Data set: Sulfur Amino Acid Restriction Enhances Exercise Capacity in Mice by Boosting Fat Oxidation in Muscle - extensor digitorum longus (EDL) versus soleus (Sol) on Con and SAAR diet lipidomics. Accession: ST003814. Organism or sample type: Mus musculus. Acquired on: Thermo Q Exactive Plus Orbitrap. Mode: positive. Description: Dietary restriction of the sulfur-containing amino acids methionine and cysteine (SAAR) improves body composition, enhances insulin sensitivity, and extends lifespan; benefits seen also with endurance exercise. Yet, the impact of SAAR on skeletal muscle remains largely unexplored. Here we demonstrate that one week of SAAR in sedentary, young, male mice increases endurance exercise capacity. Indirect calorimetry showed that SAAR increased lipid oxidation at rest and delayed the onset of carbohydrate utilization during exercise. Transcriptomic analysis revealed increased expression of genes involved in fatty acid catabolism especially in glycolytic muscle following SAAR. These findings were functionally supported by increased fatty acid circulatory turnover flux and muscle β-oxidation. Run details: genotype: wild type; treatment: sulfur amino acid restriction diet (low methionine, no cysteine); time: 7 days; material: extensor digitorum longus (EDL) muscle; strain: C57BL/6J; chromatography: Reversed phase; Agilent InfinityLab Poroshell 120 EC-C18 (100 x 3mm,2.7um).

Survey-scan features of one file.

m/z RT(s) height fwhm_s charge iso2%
339.250 546 3.6e4 12 - -
466.374 546 3.3e4 23 - -
399.347 546 2.9e4 36 - -
409.295 546 2.7e4 12 - -
314.269 546 2.5e4 20 - -
563.069 547 4.2e4 6 3 -
474.343 547 3.1e4 90 - -
469.393 547 2.5e4 12 - -
303.232 549 2.7e5 17 1 -
257.226 549 6.9e4 17 - -
548.395 549 4.1e4 11 3 -
319.227 549 3.2e4 44 - -
325.214 549 3.0e4 8 - -
472.291 549 2.3e4 47 - -
301.165 549 2.2e4 14 - -
813.574 550 2.1e5 11 2 -
964.715 550 1.5e5 12 1 -
491.375 550 9.5e4 12 2 -
432.405 550 8.7e4 12 - -
501.376 550 4.8e4 12 - -
791.561 552 2.4e5 9 2 -
546.354 552 2.2e5 11 1 -
263.237 552 2.0e5 23 1 -
427.389 552 1.4e5 12 1 -
355.282 552 1.1e5 12 - -
351.326 552 7.0e4 12 - -
390.313 552 5.4e4 11 - -
406.389 552 5.1e4 11 - -
350.326 552 5.0e4 15 - -
378.358 552 4.4e4 12 - -
533.718 552 3.9e4 6 3 -
362.186 552 3.5e4 6 - -
502.410 552 2.8e4 11 - -
486.343 552 2.5e4 31 - -
353.324 552 2.4e4 18 - -
420.332 553 1.4e5 15 - -
686.542 553 4.4e4 8 - -
442.389 553 3.9e4 24 - -
430.316 553 2.6e4 24 - -
420.259 553 2.5e4 23 - -
